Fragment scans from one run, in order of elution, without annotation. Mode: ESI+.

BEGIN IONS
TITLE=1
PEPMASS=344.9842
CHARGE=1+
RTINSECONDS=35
104.9927 100
261.0297 8
262.9812 20
286.8400 4
END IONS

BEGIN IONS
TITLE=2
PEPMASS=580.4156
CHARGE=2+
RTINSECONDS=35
84.6922 60
88.9515 61
89.0603 100
175.5678 81
280.1477 73
END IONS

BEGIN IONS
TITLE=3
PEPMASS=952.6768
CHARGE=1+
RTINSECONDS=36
78.9221 96
247.7574 87
447.2435 85
680.0090 100
END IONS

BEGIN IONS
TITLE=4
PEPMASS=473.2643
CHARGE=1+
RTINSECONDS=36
59.0613 100
END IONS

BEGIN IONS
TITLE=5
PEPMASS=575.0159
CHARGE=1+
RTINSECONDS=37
51.7633 16
53.3603 15
60.3607 17
60.6226 17
74.8644 18
77.1726 20
104.9926 100
247.0034 88
329.0079 24
END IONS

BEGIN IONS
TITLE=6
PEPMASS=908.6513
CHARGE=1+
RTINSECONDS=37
108.1070 81
118.0243 69
186.0480 87
549.0670 81
726.1329 100
772.0612 85
END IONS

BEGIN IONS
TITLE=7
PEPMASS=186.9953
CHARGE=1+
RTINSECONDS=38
104.9927 100
END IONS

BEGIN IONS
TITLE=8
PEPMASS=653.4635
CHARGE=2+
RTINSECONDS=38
145.7930 100
191.2488 77
462.0312 98
540.3500 89
END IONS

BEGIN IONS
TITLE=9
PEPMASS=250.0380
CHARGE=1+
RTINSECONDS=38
56.8913 66
109.9851 79
227.0223 100
END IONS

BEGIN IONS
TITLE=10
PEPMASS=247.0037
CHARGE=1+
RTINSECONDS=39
82.9454 4
104.9927 100
END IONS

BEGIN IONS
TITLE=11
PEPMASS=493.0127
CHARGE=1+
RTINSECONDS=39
104.9927 100
179.1049 9
186.9951 29
247.0035 71
329.0069 11
END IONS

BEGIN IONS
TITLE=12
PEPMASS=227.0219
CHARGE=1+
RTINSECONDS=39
62.9826 100
121.0169 22
139.0267 13
144.0322 40
161.0881 6
162.0434 16
163.0634 7
167.0556 9
181.0741 11
227.0212 11
END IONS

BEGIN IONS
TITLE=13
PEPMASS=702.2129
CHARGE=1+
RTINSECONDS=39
109.0304 90
183.9371 100
386.8769 92
559.2859 88
END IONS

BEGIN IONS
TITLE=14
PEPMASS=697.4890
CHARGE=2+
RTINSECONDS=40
100.1640 64
160.3384 76
177.4748 66
261.9063 67
416.5054 75
559.0211 84
576.3644 74
869.4664 90
1093.1793 100
END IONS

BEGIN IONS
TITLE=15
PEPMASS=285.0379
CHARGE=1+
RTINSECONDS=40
62.9826 70
72.0961 12
120.9667 40
137.0005 25
154.1781 11
154.9737 11
164.7992 10
225.0426 100
225.0617 38
227.0210 23
227.0413 41
269.2469 13
285.0392 25
END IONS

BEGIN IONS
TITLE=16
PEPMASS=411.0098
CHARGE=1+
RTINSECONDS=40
60.4626 9
64.3616 10
71.5277 10
104.9929 100
247.0036 70
275.9231 12
END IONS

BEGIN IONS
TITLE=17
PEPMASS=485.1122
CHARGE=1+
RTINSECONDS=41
58.9747 47
174.7980 66
202.7983 59
485.1092 100
END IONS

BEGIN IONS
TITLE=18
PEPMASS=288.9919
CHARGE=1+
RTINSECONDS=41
64.9784 100
104.9927 61
150.8801 17
206.9900 26
213.2673 20
265.9243 21
END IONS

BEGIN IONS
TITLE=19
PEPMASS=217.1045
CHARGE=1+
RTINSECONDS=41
53.3523 10
54.0709 10
82.4142 11
103.5625 13
156.8628 15
217.1042 100
END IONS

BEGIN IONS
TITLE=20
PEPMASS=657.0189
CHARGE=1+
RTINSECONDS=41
68.0621 62
86.9663 68
90.8864 69
247.0055 100
298.3616 72
303.9276 74
END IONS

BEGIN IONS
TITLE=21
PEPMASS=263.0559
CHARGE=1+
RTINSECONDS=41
50.9738 5
104.9926 55
106.0835 7
119.0191 39
137.0297 16
161.0660 44
171.0127 7
179.0764 45
263.0567 100
END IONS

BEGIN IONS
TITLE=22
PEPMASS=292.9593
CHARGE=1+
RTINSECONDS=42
53.1342 4
56.4205 4
64.9980 5
78.7117 5
92.1615 10
128.9536 100
178.9801 5
215.4051 5
END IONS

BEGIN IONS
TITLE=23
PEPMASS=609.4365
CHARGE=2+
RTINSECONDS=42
107.3704 100
110.8681 74
121.4803 82
149.9586 81
151.3503 80
151.5485 95
162.0595 90
176.7905 92
188.5211 87
END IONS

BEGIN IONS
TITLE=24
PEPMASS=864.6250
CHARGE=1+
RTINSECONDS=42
64.8898 70
66.8951 86
120.8578 77
140.9073 92
397.7522 95
447.0889 100
861.0107 92
END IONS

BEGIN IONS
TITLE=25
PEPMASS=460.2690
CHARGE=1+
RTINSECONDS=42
50.5945 22
52.8839 24
53.4100 27
57.3828 23
69.2386 27
119.0859 100
246.8739 32
362.7569 33
END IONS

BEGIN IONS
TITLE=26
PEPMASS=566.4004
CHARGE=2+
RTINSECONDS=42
92.9576 67
135.3659 72
168.7601 75
254.8807 87
265.4245 84
269.5194 99
354.3271 71
382.4954 74
473.6552 82
578.0930 100
634.8714 93
1088.9900 98
1101.9639 94
END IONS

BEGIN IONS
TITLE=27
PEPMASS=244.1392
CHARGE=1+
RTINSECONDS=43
101.0090 12
119.0192 99
137.0296 76
142.0351 65
160.0456 31
161.0659 100
179.0764 80
END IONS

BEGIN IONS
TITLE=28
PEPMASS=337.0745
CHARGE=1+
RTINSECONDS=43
60.6012 5
68.2639 4
171.7825 4
298.6548 5
337.0746 100
END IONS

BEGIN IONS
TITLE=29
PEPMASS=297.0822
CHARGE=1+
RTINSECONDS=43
60.9632 6
91.0581 27
173.9751 6
225.0432 14
266.9995 19
281.0511 26
283.0303 100
END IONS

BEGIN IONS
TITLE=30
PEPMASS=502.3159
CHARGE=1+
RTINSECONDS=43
63.9997 21
67.9964 23
70.9104 22
84.0688 29
88.1126 100
131.1383 26
133.1737 24
142.0540 24
399.0727 28
411.7028 29
END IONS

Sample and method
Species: Homo sapiens
Instrument: Thermo Scientific Q Exactive Orbitrap
Study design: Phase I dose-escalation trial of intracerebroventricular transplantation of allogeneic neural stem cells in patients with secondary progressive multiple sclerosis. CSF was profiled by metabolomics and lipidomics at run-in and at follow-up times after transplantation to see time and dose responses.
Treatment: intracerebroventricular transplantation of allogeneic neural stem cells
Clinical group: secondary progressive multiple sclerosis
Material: cerebrospinal fluid
Time: 1 month after transplantation
Method: lipidomics positive mode
Dataset: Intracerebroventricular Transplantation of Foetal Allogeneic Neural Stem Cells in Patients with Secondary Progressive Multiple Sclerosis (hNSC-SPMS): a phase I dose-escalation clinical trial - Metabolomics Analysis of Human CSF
